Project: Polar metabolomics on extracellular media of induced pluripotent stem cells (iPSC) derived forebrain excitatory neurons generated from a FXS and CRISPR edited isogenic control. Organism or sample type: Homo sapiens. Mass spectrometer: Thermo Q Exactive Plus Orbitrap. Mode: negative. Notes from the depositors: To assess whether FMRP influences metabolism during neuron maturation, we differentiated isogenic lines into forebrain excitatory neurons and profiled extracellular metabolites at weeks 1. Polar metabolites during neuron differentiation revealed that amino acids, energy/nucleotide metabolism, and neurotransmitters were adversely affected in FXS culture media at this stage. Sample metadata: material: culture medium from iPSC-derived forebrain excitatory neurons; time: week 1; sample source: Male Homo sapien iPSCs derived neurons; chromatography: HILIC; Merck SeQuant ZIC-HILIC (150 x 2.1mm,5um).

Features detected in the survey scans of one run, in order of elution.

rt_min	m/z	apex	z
11.61	135.038	3.3e4	-
11.61	231.088	3.1e4	-
11.65	188.939	3.8e4	-
11.68	131.081	1.7e5	-
11.68	106.980	3.2e4	-
11.70	197.083	4.5e4	-
11.70	227.104	3.2e4	-
11.73	136.948	4.0e4	-
11.73	220.084	3.6e4	-
11.73	71.012	3.1e4	-
11.75	117.020	1.0e5	-
11.75	311.169	7.7e4	-
11.75	144.019	3.7e4	-
11.75	93.044	3.0e4	-
11.75	206.046	3.0e4	-
11.75	167.107	2.9e4	-
11.77	180.957	1.2e5	-
11.85	132.039	4.9e4	-
11.85	176.045	4.3e4	-
11.85	187.073	3.6e4	-
11.85	168.049	3.2e4	-
11.87	74.023	1.7e5	-
11.87	117.055	3.2e4	-
11.87	200.173	3.1e4	-
11.90	162.959	1.5e5	-
11.90	140.977	4.0e4	-
11.90	91.039	3.7e4	-
11.90	135.970	3.4e4	-
11.90	188.939	3.2e4	-
11.90	163.039	2.9e4	-
11.92	84.019	3.7e4	-
11.92	80.010	3.4e4	-
11.94	76.003	4.4e4	-
11.97	201.089	2.9e4	-
11.97	156.066	2.9e4	-
11.99	196.935	6.6e4	-
11.99	188.954	6.2e4	-
11.99	75.993	3.6e4	-
11.99	156.894	3.6e4	-
12.02	116.927	2.4e5	-
12.02	192.919	4.6e4	-
12.02	238.948	4.3e4	-
12.02	144.066	3.7e4	-
12.04	159.893	5.1e4	-
12.04	213.185	3.2e4	-
12.04	161.893	3.0e4	-
12.05	237.871	2.6e5	-
12.05	242.873	1.6e5	-
12.07	239.871	1.7e5	-
12.07	236.870	1.6e5	-
12.07	234.872	2.4e5	-
12.09	160.892	5.6e4	-
12.09	143.035	4.7e4	-
12.09	132.039	4.6e4	-
12.09	227.105	3.9e4	-
12.09	249.089	3.8e4	-
12.09	226.109	3.5e4	-
12.09	135.038	3.3e4	-
12.09	144.019	3.1e4	-
12.11	147.055	4.2e4	-
12.11	153.030	3.3e4	-
12.11	106.980	3.1e4	-
12.14	104.024	3.4e4	-
12.14	112.050	3.3e4	-
12.16	117.019	9.6e4	-
12.16	155.045	4.2e4	-
12.16	94.037	3.5e4	-
12.16	218.104	3.2e4	-
12.16	123.038	3.0e4	-
12.19	96.968	2.2e5	-
12.19	132.983	4.0e4	-
12.19	77.968	3.5e4	-
12.21	141.066	3.5e4	-
12.21	188.939	3.3e4	-
12.23	222.915	8.8e4	-
12.23	76.990	3.5e4	-
12.24	262.908	5.9e4	-
12.26	119.035	4.2e4	-
12.26	93.044	3.7e4	-
12.26	152.926	3.1e4	-
12.28	164.939	3.8e4	-
12.28	140.977	3.7e4	-
12.28	328.879	3.1e4	-
12.31	228.932	9.0e4	-
12.31	246.930	7.0e4	-
12.31	254.926	4.3e4	-
12.31	111.008	3.0e4	-
12.33	74.992	1.8e5	-
12.33	140.965	7.1e4	-
12.33	172.976	3.5e4	-
12.36	176.941	4.1e4	-
12.36	158.943	3.8e4	-
12.36	165.018	3.7e4	-
12.36	224.915	3.3e4	-
12.36	134.054	3.2e4	-
12.38	162.959	1.4e5	-
12.38	72.008	3.3e4	-
12.40	117.020	9.8e4	-
12.40	238.085	3.1e4	-
12.43	109.003	4.5e4	-
12.43	146.046	3.9e4	-
12.43	118.926	3.8e4	-
12.43	97.003	3.1e4	-
12.45	151.039	3.7e4	-
12.48	88.969	5.5e4	-
12.48	174.041	3.9e4	-
12.48	160.070	3.6e4	-
12.50	206.046	3.1e4	-
12.57	131.043	3.1e4	-
12.57	139.006	3.0e4	-
12.60	191.093	8.4e4	-
12.60	181.051	4.3e4	-
12.60	127.014	3.2e4	-
12.60	238.084	2.9e4	-
12.62	117.020	1.3e5	-
12.62	155.035	8.0e4	-
12.62	221.154	6.7e4	-
12.62	170.046	6.0e4	-
12.62	212.057	4.9e4	-
12.62	197.057	4.3e4	-
12.62	197.083	4.1e4	-
12.62	211.097	3.9e4	-
12.62	216.052	3.7e4	-
12.62	123.038	3.4e4	-
12.62	192.077	3.4e4	-
12.62	137.054	3.3e4	-
12.62	215.068	3.3e4	-
12.62	187.098	3.2e4	-
12.62	188.082	3.2e4	-
12.62	106.036	3.1e4	-
12.62	170.081	3.0e4	-
12.65	213.078	8.5e4	-
12.65	190.061	7.4e4	-
12.65	217.073	6.8e4	-
12.65	135.038	4.8e4	-
12.65	172.070	4.5e4	-
12.65	218.104	4.4e4	-
12.65	108.032	4.3e4	-
12.65	119.043	4.2e4	-
12.65	249.089	3.7e4	-
12.65	186.066	3.5e4	-
12.65	95.060	3.4e4	-
12.65	163.050	3.2e4	-
12.67	263.125	5.5e4	-
12.69	230.076	1.4e5	-
12.69	170.996	1.3e5	-
12.69	117.019	1.2e5	-
12.69	219.066	1.1e5	-
12.69	155.045	3.2e4	-
12.69	165.018	3.1e4	-
12.70	265.057	5.4e4	-
12.70	259.059	5.3e4	-
12.70	234.099	3.4e4	-
12.72	185.090	1.3e5	-
12.72	203.088	1.3e5	-
12.72	178.061	1.0e5	-
12.72	203.057	9.2e4	-
12.72	239.105	7.2e4	-
12.72	218.068	7.0e4	-
12.72	115.014	6.0e4	-
12.72	119.035	5.5e4	-
12.72	189.041	5.1e4	-
12.72	207.088	4.9e4	-
12.72	174.041	4.9e4	-
12.72	220.084	4.7e4	-
12.72	144.019	4.6e4	-
12.72	146.046	4.5e4	-
12.72	187.073	4.4e4	-
12.72	331.184	4.3e4	-
12.72	201.089	4.1e4	-
12.72	282.111	4.0e4	-
12.72	168.041	3.9e4	-
12.72	194.056	3.7e4	-
12.72	173.957	3.6e4	-
12.72	180.041	3.5e4	-
12.72	186.041	3.4e4	-
12.72	163.039	3.3e4	-
12.72	141.020	3.3e4	-
12.72	92.013	3.1e4	-
12.72	245.079	3.1e4	-
12.72	325.031	3.0e4	-
12.72	273.111	3.0e4	-
12.72	163.070	2.9e4	-
12.74	121.028	2.2e5	-
12.74	128.932	2.1e5	-
12.74	151.117	8.3e4	-
12.74	291.055	5.5e4	1
12.74	387.154	3.8e4	-
12.74	125.899	3.6e4	-
12.74	117.054	3.2e4	-
12.77	238.128	5.2e4	-
12.77	144.066	4.2e4	-
12.77	115.920	3.9e4	-
12.77	78.966	3.3e4	-
12.79	243.081	8.6e4	-
12.79	319.064	6.3e4	-
12.79	165.091	5.8e4	-
12.79	283.074	5.0e4	-
12.79	100.932	4.4e4	-
12.79	285.038	3.5e4	-
